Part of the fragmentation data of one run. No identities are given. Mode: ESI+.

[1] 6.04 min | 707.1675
85.033 3
223.065 6
225.043 5
287.010 3
297.079 3
299.069 8
300.065 4
301.060 3
343.009 6
355.065 3
356.071 5
358.065 3
360.026 4
365.136 10
371.100 10
372.084 3
372.108 5
373.101 10
374.090 4
429.091 3
430.088 5
431.095 6
432.084 4
446.119 4
447.119 7
448.125 3
619.820 3
707.168 100

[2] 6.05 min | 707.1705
223.063 6
225.061 6
281.047 2
287.007 3
297.084 4
299.059 3
301.056 3
337.100 3
355.073 6
356.074 4
357.065 5
359.019 2
360.026 2
361.027 2
365.132 4
371.101 6
372.101 11
373.103 13
374.102 7
429.087 5
431.078 3
432.098 4
445.120 2
446.128 5
447.105 8
481.036 2
505.113 2
707.170 100

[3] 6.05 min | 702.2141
223.060 22
224.063 16
225.043 16
266.997 8
281.053 12
285.007 24
297.085 22
299.058 30
300.059 16
301.064 9
355.071 60
356.070 36
357.075 9
358.068 8
359.024 36
360.030 19
361.024 7
362.022 7
365.141 12
371.102 100
372.104 50
373.105 17
429.091 31
430.085 18
445.118 33
446.122 24
447.117 19
448.123 7

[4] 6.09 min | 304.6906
116.966 26
118.958 17
121.061 20
132.087 20
135.118 15
139.984 30
141.980 29
148.086 17
159.062 16
171.974 100
172.978 28
173.968 20
189.164 22
192.088 17
218.972 20
236.879 16
239.182 17
243.117 21
249.898 20
273.193 20
275.138 20
279.897 18
280.900 34
287.198 18
292.180 34
293.182 34
294.180 18
294.205 20

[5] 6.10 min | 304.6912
105.065 35
114.077 37
133.099 37
134.104 37
139.974 38
139.994 69
145.097 34
149.957 30
162.087 27
171.986 31
173.971 52
174.964 37
187.080 28
214.059 34
217.057 35
219.137 30
225.162 34
227.140 27
229.158 30
233.125 31
234.904 27
243.111 35
261.101 34
262.890 43
271.157 55
280.904 98
282.902 43
293.181 100

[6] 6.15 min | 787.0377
118.093 14
190.050 10
213.046 10
229.925 9
259.198 17
307.947 9
345.146 10
365.131 45
366.157 10
381.021 9
414.804 12
484.369 9
587.045 9
588.564 16
589.507 9
606.560 10
617.476 10
621.412 10
713.230 11
737.504 11
741.415 10
763.568 10
775.550 10
783.498 10
783.696 9
784.179 14
785.531 62
787.049 100

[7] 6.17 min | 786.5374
97.063 4
149.125 6
190.905 4
244.168 4
309.218 4
337.104 11
359.138 5
365.135 7
389.266 4
588.530 4
589.545 5
604.520 5
606.535 6
607.992 5
623.288 4
718.008 4
727.347 4
735.490 4
737.481 4
770.137 4
778.864 4
779.134 5
783.257 4
783.551 8
783.629 8
784.044 6
784.544 4
786.542 100

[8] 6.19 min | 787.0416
125.081 3
133.061 3
133.082 3
201.124 3
217.105 3
247.188 3
265.165 3
273.188 3
291.163 3
446.406 3
505.075 3
505.326 5
544.195 3
555.568 3
561.351 3
622.416 3
715.043 3
760.552 4
764.401 3
769.578 3
779.692 3
783.598 3
784.069 3
784.226 5
784.582 5
785.073 6
785.460 4
787.038 100

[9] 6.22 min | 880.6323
117.088 4
163.081 5
217.097 7
266.264 4
272.258 8
284.295 12
337.108 6
363.177 5
367.183 4
377.263 10
383.040 5
409.106 4
452.740 6
467.671 5
520.503 7
538.519 36
539.529 21
556.435 6
556.534 100
557.535 56
558.526 6
561.735 4
562.375 4
563.079 7
643.576 4
738.544 5
840.063 4
877.505 5

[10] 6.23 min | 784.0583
81.027 74
117.086 51
124.086 65
157.103 77
177.117 91
206.893 49
231.936 63
244.153 49
273.696 49
305.117 60
326.938 81
337.273 58
359.724 51
365.133 100
365.162 65
389.249 63
431.174 63
445.167 58
505.231 60
505.853 49
553.131 67
618.502 72
639.461 51
650.130 53
663.474 60
708.945 63
766.024 51
782.200 51

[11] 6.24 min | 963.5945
124.122 7
274.277 5
277.121 4
280.893 5
330.124 6
335.220 6
337.108 9
337.152 8
338.076 5
339.293 4
425.814 5
495.726 7
579.664 4
599.477 4
600.507 7
620.039 5
658.219 6
683.370 4
683.463 5
692.784 5
699.030 5
719.670 6
802.561 12
920.883 5
925.064 6
949.492 5
961.728 5
963.603 100

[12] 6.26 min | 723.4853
117.084 6
175.132 5
337.110 5
439.207 10
440.205 5
495.266 20
496.272 6
551.328 24
552.340 11
607.391 44
608.390 22
609.407 13
663.456 100
664.456 46
665.455 12
685.437 32
686.443 13

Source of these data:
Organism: Homo sapiens
Mass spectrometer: maXis
Sample: clinical group: healthy; material: feces
Data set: DrugMetabolism
